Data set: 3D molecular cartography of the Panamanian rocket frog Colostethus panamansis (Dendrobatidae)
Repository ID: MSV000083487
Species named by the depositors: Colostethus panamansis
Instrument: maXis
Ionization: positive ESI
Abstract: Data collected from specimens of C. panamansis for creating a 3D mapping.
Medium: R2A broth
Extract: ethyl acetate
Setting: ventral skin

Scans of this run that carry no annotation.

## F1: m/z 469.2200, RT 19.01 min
strong (>30%): 221.0749 103.0602 235.1672 419.2226 209.0781 195.0076 163.1431 192.1780 101.0565 151.1446 145.0258 116.0735 380.1947 103.0864 306.0697 141.0921 199.9619 400.2840

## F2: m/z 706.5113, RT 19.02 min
strong (>30%): 177.1119 133.0842 365.1360 221.1401 188.1011 366.1428
medium (5-30%): 199.1327 175.0965 333.1993 117.0913 239.1492 377.2081 528.4162 166.0896 341.3323 704.0089 265.1677 704.4971

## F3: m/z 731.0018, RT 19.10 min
strong (>30%): 188.1035 263.2549 133.0872 262.2487 728.5116 728.4728 166.0898 177.1097 253.2800 421.2392 547.5283 254.1436 221.1385 709.5711 377.1978 457.3226 728.0026 298.6725

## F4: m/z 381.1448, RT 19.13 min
strong (>30%): 336.2278 234.1113 291.1723 292.1761 337.2373 322.2139 111.0478 263.1462 225.1594
medium (5-30%): 182.1162 295.1566 121.0861 114.1459 112.0757 213.0591 96.9899 219.0859 268.0143

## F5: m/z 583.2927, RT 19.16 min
strong (>30%): 558.0275 115.0799 283.2627 297.1351 183.1274 337.0935 315.2738 580.4265 185.1376 307.1913 175.0614 265.0995 451.1515 169.0871 208.0719 305.2371 168.0271 434.2045

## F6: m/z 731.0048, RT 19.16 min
strong (>30%): 262.2534 133.0850 377.2164 177.1126 144.0751 188.1016 166.0898 146.0981 728.4978 232.1259 263.2527 337.1099 175.0948 547.5129 221.1435 728.0034
medium (5-30%): 572.3357 728.9946

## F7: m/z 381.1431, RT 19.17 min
strong (>30%): 336.2273 291.1682 234.1082 337.2357 279.1786 322.2077 236.1104 379.1649 149.0650 151.9368
medium (5-30%): 379.2108 159.1148 234.1353 292.1698 165.0811 328.1956 105.0291 180.0950

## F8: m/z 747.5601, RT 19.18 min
strong (>30%): 133.0855 177.1111
medium (5-30%): 221.1381 188.1011 385.3652 166.0880 210.1154 341.3396 144.0773 739.0184 175.0954 342.3379 199.1150 421.2390 333.1884 239.1483 243.1484 102.0691

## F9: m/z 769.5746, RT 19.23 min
strong (>30%): 133.0855 177.1116
medium (5-30%): 188.1019 221.1391 199.1222 253.2859 297.3134 232.1277 131.0693 283.1769 169.1979 166.0886 421.2414 327.2022 337.1040 708.4710 155.1799 764.0248

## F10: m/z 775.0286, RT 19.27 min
strong (>30%): 772.5265 166.0933 772.0211 133.0889 210.1154 177.1122 188.1051 596.5202 283.1768
medium (5-30%): 333.1891 773.0389 233.1738 265.1614 337.0974 232.1319 377.2138 314.7437 243.1457

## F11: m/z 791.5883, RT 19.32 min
strong (>30%): 177.1114 133.0862
medium (5-30%): 221.1362 117.0911 283.1739 188.1057 210.1145 421.2457 479.2190 115.0756 783.0416 341.3360 297.3139 471.3429 265.1625 499.3553 536.4601 144.0735

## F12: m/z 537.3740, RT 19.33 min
strong (>30%): 177.1135 299.0657 133.0860 144.0766 282.2746 166.0911 377.2147 167.0529 221.1316 347.1694 337.1048 393.2145 421.2407 421.1868 281.0495 301.0551
medium (5-30%): 333.1868 485.3533

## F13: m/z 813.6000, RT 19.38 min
strong (>30%): 133.0878 177.1122
medium (5-30%): 811.3936 221.1410 377.2121 155.0979 210.1155 283.1730 265.1598 309.1867 276.1588 222.1397 341.3443 397.2449 188.1001 385.3673 679.4525 421.2375

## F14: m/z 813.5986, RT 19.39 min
strong (>30%): 133.0851 177.1113 221.1365
medium (5-30%): 199.1226 253.2887 175.0949 811.4078 232.1343 210.1187 283.1757 385.3642 117.0931 111.1187 166.0904 134.0896 805.0477 341.3420 124.0793

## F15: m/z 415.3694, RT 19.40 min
strong (>30%): 381.2832 397.3466 336.2296 379.3370 398.3488 175.1114 147.1173 159.1172 109.1046 119.0915 211.1518 299.2697
medium (5-30%): 212.1493 137.1301 149.1350 317.2783 157.1021 165.1744

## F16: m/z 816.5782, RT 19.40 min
strong (>30%): 133.0865 177.1123 166.0877 814.0795 188.1036 210.1156
medium (5-30%): 221.1404 336.2587 283.1776 232.1304 178.1139 265.1697 265.1068 358.2709 421.2309 183.2114 341.3452 805.5475

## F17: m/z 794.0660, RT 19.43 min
strong (>30%): 133.0874 221.1368 177.1131 265.1642 166.0912
medium (5-30%): 283.1700 377.2177 210.1185 327.2007 385.3667 188.1033 161.1144 365.1334 276.1538 791.5888 197.2287 175.0938 243.1460

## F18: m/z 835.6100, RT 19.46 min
strong (>30%): 133.0849 177.1098 173.1541 188.1015 115.1117 221.1376 117.0919
medium (5-30%): 341.3397 144.0747 231.1954 265.1626 385.3740 283.1716 289.2401 239.1475 254.1460 309.1971 113.0619

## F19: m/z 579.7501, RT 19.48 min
strong (>30%): 133.0869 177.1109 188.1031 262.2516 377.2088
medium (5-30%): 283.1794 569.3126 337.0983 166.0890 178.1171 134.0905 221.1360 421.2388 146.0928 413.2858 385.3598 557.4020 543.4092

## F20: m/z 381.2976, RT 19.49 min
strong (>30%): 336.2297 234.1141 291.1683 236.1309
medium (5-30%): 279.1665 180.0979 225.1587 194.0762 292.1714 147.1165 343.2142 182.1152 165.1220 263.1547 174.1410 246.1016 195.0930 283.1064

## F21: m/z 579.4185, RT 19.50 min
strong (>30%): 133.0865 177.1138 144.0784 221.1390
medium (5-30%): 232.1287 166.0909 377.2180 333.1898 569.3177 337.1061 262.2468 419.2253 188.1021 283.1777 421.2354 385.3680 463.2514 210.1150

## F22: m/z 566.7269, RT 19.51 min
strong (>30%): 310.3111 282.2775 177.1134 133.0847 221.1396 166.0865
medium (5-30%): 188.1027 144.0789 281.2946 311.3163 377.2134 421.2374 327.3348 102.0696 333.1873 265.1617 283.2751 210.1142

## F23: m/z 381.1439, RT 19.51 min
strong (>30%): 336.2310 291.1739 234.1163
medium (5-30%): 225.1569 263.1409 192.1046 126.0957 322.2166 209.0732 273.0957 214.1479 253.1048 279.1670 127.0913 208.0972 236.1333 178.0872 145.1006

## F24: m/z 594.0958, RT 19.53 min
strong (>30%): 310.3113 133.0837 327.3375 177.1115 166.0889
medium (5-30%): 309.3230 283.1741 188.1024 337.1099 311.3105 421.2400 144.0790 328.3412 377.2097 472.3343 117.0931 569.3087 221.1358

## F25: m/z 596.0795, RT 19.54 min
strong (>30%): 310.3100 177.1124 327.3357 133.0858
medium (5-30%): 333.1862 569.3158 144.0800 221.1385 265.1634 311.3159 421.2372 337.1057 283.1741 419.2239 441.3175 309.1857 309.3249 254.1441

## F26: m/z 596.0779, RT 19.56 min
strong (>30%): 310.3098 133.0863 177.1116 311.3119 188.1033 421.2401 327.3364
medium (5-30%): 144.0746 377.2199 210.1166 283.1693 331.1716 333.1838 593.3158 199.0921 117.0926 443.3048 485.3453

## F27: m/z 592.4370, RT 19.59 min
strong (>30%): 133.0847 177.1137 310.3146 327.3383
medium (5-30%): 221.1351 210.1162 333.1873 421.2404 166.0922 309.3378 309.1878 144.0798 419.2243 283.1795 377.2172 337.1102 485.3416 265.1661

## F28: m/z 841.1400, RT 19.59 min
strong (>30%): 173.1556 682.6389 175.1345 231.1982 115.1127 233.1707 185.1404
medium (5-30%): 174.1573 664.6297 117.0913 214.1581 347.2960 133.0874 289.2416 665.6353 166.0872 243.1729 232.1325

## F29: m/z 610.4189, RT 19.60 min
strong (>30%): 177.1113 221.1397 166.0884 188.0990
medium (5-30%): 337.1016 333.1900 419.2206 421.2383 133.0865 144.0792 283.1692 377.2134 595.3327 186.1233 331.1697 175.0961 310.3037 295.1185

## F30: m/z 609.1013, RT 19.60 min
strong (>30%): 177.1137 133.0862 337.1003 377.2156
medium (5-30%): 166.0892 283.1762 221.1352 188.1011 265.1636 333.1870 210.1177 195.1219 380.2831 155.1765 391.2046 481.2673 178.1142 232.1301

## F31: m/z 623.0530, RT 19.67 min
strong (>30%): 540.0077 477.9904
medium (5-30%): 558.0168 475.9942 455.9867 393.9713 415.9733 541.0054 331.9549 413.9796 177.1125 329.9597 133.0861 351.9588 353.9549 457.9793 291.9403 289.9417

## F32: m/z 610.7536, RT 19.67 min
strong (>30%): 133.0860 177.1119 188.1024 377.2123
medium (5-30%): 144.0791 283.1734 421.2424 210.1180 254.1406 419.2256 166.0890 333.1851 221.1339 175.0984 155.1002 181.0863 463.2476 265.1674

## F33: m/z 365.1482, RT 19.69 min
strong (>30%): 363.2545 95.0841 149.0932 305.1586 319.2104 307.1659 237.1195 310.1804 323.1644 118.0764 238.1043 209.1391 251.0358 198.1008 287.0186 159.0441 284.2942 153.0542

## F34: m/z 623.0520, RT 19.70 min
strong (>30%): 540.0067 477.9870 558.0172
medium (5-30%): 475.9933 393.9728 455.9852 331.9535 541.0096 413.9776 351.9612 333.9467 415.9751 289.9418 133.0856 457.9781 478.9904 353.9506 125.9919

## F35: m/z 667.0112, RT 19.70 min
strong (>30%): 173.1522 429.2781
medium (5-30%): 115.1092 209.1198 337.1073 233.1734 231.1931 311.2910 627.3796 371.2386 214.1588 622.0377 353.1627 205.1102 329.2587 308.2501 103.0130 543.3831

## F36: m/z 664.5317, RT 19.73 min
strong (>30%): 173.1532 115.1112 175.1332 231.1942
medium (5-30%): 174.1555 117.0905 371.2323 622.0386 365.1400 311.2207 184.0704 338.1027 337.1131 270.7153 546.3457 205.1039 641.4027 647.5384

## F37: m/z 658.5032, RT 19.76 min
strong (>30%): 658.4967 173.1523 231.1964
medium (5-30%): 117.0910 337.1036 365.1374 656.4069 174.1546 281.2605 181.0798 637.5998 642.0669 319.2248 317.1625 655.4767 369.2573 115.1091 123.0403

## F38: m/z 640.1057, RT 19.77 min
strong (>30%): 133.0853 177.1118 188.1036 144.0742 377.2086 210.1146
medium (5-30%): 337.1056 331.1741 365.1350 166.0911 221.1358 117.0876 131.0689 333.1945 421.2388 419.2211 254.1409 501.3348

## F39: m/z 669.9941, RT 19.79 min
strong (>30%): 173.1550
medium (5-30%): 231.1972 115.1097 117.0939 214.1563 359.1750 372.2448 337.1109 445.3258 667.3934 289.2393 621.4190 603.4147 243.1822 238.2032 174.1558 387.2669 622.0211

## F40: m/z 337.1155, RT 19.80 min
strong (>30%): 321.3059 335.3430 128.1043 121.0969 303.3141 97.1001 135.1126 100.0763 125.1067 111.1244 108.0912 95.0871 212.1960 123.1144 141.1039 150.1118 192.9795 127.0762

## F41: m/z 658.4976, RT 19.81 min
strong (>30%): 656.4087 658.4997 173.1534
medium (5-30%): 117.0909 656.0807 656.7592 641.7257 337.1049 175.1332 655.2314 636.5966 656.4905 642.0632 637.5939 601.4257 115.1110 655.4280 377.2192

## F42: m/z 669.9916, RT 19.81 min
strong (>30%): 173.1536 231.1965 214.1555 115.1151
medium (5-30%): 117.0906 185.1454 619.4493 101.0947 667.3880 668.3257 667.0031 371.2407 667.4523 177.1123 622.0269 545.3578 123.0429 221.1146

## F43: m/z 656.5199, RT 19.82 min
strong (>30%): 173.1544 636.5947 117.0895 175.1337 637.5958 337.1015 264.1251 210.1192 168.1092 377.2092 199.0908 144.0755 654.5972 401.2290 339.1138 173.1815
medium (5-30%): 265.1315 133.0862

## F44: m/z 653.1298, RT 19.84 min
strong (>30%): 337.1029
medium (5-30%): 338.1088 133.0846 636.5961 221.1355 177.1118 339.1146
weak (<5%): 188.0997 210.1123 377.2094 421.2418 651.3367 385.3747 365.1444 219.1225 283.2594 327.2045 117.0914

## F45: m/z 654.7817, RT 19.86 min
strong (>30%): 337.1032 338.1061 133.0850
medium (5-30%): 177.1144 636.5883 173.1534 188.1026 166.0843 283.1718 221.1392 289.1675 327.2022 175.0979 117.0939 298.2722 333.1962 232.1299 421.2435

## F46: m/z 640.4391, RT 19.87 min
strong (>30%): 133.0869 210.1146 177.1111 166.0889 188.1033 377.2126
medium (5-30%): 283.1700 613.3448 221.1374 421.2344 289.1657 175.0952 525.2835 337.1075 378.2149 199.0987 365.1443 419.2285

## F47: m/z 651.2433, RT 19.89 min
strong (>30%): 337.1037
medium (5-30%): 338.1061 177.1096 133.0848 221.1387 377.2205 276.1569
weak (<5%): 283.1795 421.2392 341.3428 193.0775 188.0973 636.5765 117.0905 131.0061 585.4168 648.4798 166.0878

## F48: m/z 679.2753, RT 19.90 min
strong (>30%): 365.1346 337.1033
medium (5-30%): 366.1400 338.1052 677.4133
weak (<5%): 656.0792 641.3961 158.9866 677.5404 677.5897 663.4572 267.1175 676.5944 551.3143 656.3954 144.0752 174.1024 592.3100

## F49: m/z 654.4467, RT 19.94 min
strong (>30%): 337.1078 338.1066
medium (5-30%): 133.0846 177.1108 585.4209 166.0880 377.2114 283.1747 421.2430 339.1126 144.0784 254.1470 210.1169 175.0965 465.2622 221.1345 331.1665 117.0912

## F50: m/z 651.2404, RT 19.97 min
strong (>30%): 337.1049 338.1099
medium (5-30%): 585.4060 177.1135 133.0883
weak (<5%): 166.0904 649.4435 232.1322 283.1684 144.0797 648.4384 607.3846 365.1235 339.1064 335.2245 378.2169 649.5539 377.2133

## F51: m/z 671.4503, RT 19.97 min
strong (>30%): 669.4644
medium (5-30%): 188.1066 177.1134 669.4152 133.0841 144.0768 377.2152 365.1353 615.4307 669.2993 217.0868 421.2430 465.2688 109.1015 232.1343 441.3252 253.1014 276.1537

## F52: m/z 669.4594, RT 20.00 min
strong (>30%): 669.4617 177.1130 188.1011 166.0905 133.0891 377.2141 221.1359
medium (5-30%): 210.1140 254.1416 667.4578 421.2393 601.4388 131.0659 144.0655 226.9525 626.7137 117.0907 375.1876

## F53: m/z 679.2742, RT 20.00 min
strong (>30%): 365.1332 337.1046
medium (5-30%): 366.1411 338.1115 677.4841 656.0751 133.0849
weak (<5%): 333.1823 677.4093 177.1180 551.3232 162.0515 188.1047 656.4165 677.5907 217.1072 175.1422 232.9774

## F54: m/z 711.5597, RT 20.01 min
strong (>30%): 585.4087 586.4160 708.5115 365.1331 366.1382
medium (5-30%): 709.5200 421.2387 504.9715 97.0650 671.0984 267.1114 521.1924 245.0720 346.9305 709.1418 210.9969 396.1925 709.4797

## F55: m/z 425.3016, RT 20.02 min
strong (>30%): 382.2300 298.1667 110.0811 165.9943 112.0741 210.1510 289.9848 259.1360 378.3292 423.3033 251.0322 195.1059 280.1526 131.0045 382.2660 222.0107 137.0922
medium (5-30%): 154.1252

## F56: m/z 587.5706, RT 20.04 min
strong (>30%): 585.4072
medium (5-30%): 330.2079 337.0984 511.2370 338.1124 131.1254 181.1024 164.9944 147.1284 348.9532 585.5347 455.9912 475.9959 585.7210 486.3539 452.9934 469.2248 473.2671

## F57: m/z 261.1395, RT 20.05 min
strong (>30%): 201.0845 115.0770 202.1255 173.1036 206.1103 162.1138 105.0624 259.1822

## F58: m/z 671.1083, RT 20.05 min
strong (>30%): 144.0778 177.1119 669.4490 669.3398 377.2093 333.1852 178.1178 133.0860 188.1022 336.2639 216.9234 314.2493 616.4138 254.1450 327.2142 421.2368 122.0653 320.1643

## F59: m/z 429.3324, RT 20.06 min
strong (>30%): 427.2919 298.1653 382.2313 411.3669 158.9620 105.0685 173.0966 137.0719 119.0831 195.0973 226.9473 175.1071 231.2096
medium (5-30%): 124.0355 133.0705 275.2758 323.0804 201.1576

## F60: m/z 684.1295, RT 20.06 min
strong (>30%): 177.1086 216.9233 188.1024 133.0858 226.9498 166.0861 144.0766 377.2114 366.1412 173.1530 333.1945
medium (5-30%): 681.2606 375.2063 349.1791 283.1761 657.3506 337.1032 419.2175

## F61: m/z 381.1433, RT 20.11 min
strong (>30%): 291.1692 336.2340 234.1113
medium (5-30%): 180.1004 279.1698 126.0938 178.0877 292.1715 263.1740 206.1106 225.1542 164.1084 129.0703 293.1383 236.1283 322.2163 250.1463 223.0859

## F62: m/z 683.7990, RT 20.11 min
strong (>30%): 133.0869 216.9200 365.1383 188.1006 177.1095 226.9525 144.0799 166.0924 352.8982 158.9646 366.1376 419.2267 283.1746 463.2537 513.3810 333.1890 97.1021 367.1406

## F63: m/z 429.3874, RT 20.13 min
strong (>30%): 427.3033 411.3596 158.9628 175.1096 226.9499 159.1180 147.1168 109.1002
medium (5-30%): 173.1343 121.1007 393.3486 253.1947 187.1516 145.1022 161.1250 107.0846 298.1672 185.1325

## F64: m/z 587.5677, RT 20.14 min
strong (>30%): 200.9521 343.2201 177.0982 143.1032 149.0606 131.0092 585.4769 324.9490 284.1307 337.1339 585.4347 163.0702 381.1440 224.9744 487.2923 251.0344 328.9821 258.9139

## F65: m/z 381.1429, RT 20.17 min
strong (>30%): 336.2278 291.1689
medium (5-30%): 337.2321 234.1107 112.0757 178.1258 292.1737 175.0339 235.1212 279.1699 225.1620 178.0842 336.1928 126.0907 176.0618 240.0983 193.0803 263.1484

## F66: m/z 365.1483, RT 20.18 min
strong (>30%): 158.9629
medium (5-30%): 131.0045 105.0319 164.9923 363.2068 234.1066 363.3007 244.1050 173.0300 226.9567 112.0746 304.1975 163.0741 194.1089 277.1393 347.1769 363.1708 123.0392

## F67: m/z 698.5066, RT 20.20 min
strong (>30%): 226.9503
medium (5-30%): 158.9657 133.0844 362.9286 177.1090 421.2355 216.9202 377.2211 251.0245 380.2880 294.9328 232.1284 173.1552 283.1736 333.1840 430.9147 298.1693 144.0757

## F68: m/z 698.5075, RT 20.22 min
strong (>30%): 226.9502 362.9301
medium (5-30%): 214.1547 430.9155 173.1482 158.9641 133.0868 232.1292 144.0786 177.1130 188.0991 231.1943 218.9214 377.2220 386.9983 216.9213 210.1141 297.3146

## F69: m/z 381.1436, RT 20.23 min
strong (>30%): 336.2264 291.1732 279.1703 234.1114
medium (5-30%): 292.1729 175.0334 206.1164 225.1581 176.0716 150.0892 168.1039 126.0794 337.2220 229.1173 263.1373 321.1309 179.1160 157.1311

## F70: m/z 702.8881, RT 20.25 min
strong (>30%): 226.9515
medium (5-30%): 699.4918 698.9882 700.7748 700.4338 158.9631 700.1021 699.9911 362.9256 294.9392
weak (<5%): 430.9151 701.1190 227.9599 698.4882 216.9237 700.9908 203.0621 701.3581

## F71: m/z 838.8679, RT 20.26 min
strong (>30%): 226.9513 362.9265
medium (5-30%): 430.9135 158.9633 294.9394
weak (<5%): 228.9573 498.9078 566.8857 227.9513 836.6232 431.9243 363.9258 200.9525 352.8942 513.2390 377.2502 344.8571 216.9289

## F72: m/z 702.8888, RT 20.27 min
strong (>30%): 226.9514 698.9885 158.9640
medium (5-30%): 699.4893 362.9258 699.9891 700.4425 700.7758 700.1034 294.9361 430.9172 701.1028
weak (<5%): 698.4794 251.0247 498.8982 432.9158 698.9026 656.0927

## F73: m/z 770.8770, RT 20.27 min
strong (>30%): 226.9514
medium (5-30%): 362.9280 158.9639 430.9104 294.9378
weak (<5%): 216.9234 227.9548 377.2462 431.9192 767.5255 659.0948 363.9316 218.9242 200.9493 479.2524 159.0047 387.0102 206.1396

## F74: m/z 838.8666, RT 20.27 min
strong (>30%): 226.9513 362.9257 430.9144
medium (5-30%): 158.9641 294.9391 498.9025
weak (<5%): 216.9208 836.6067 352.8975 377.2484 431.9163 227.9599 200.9499 218.9149 634.8838 412.8505 835.5928 311.2878
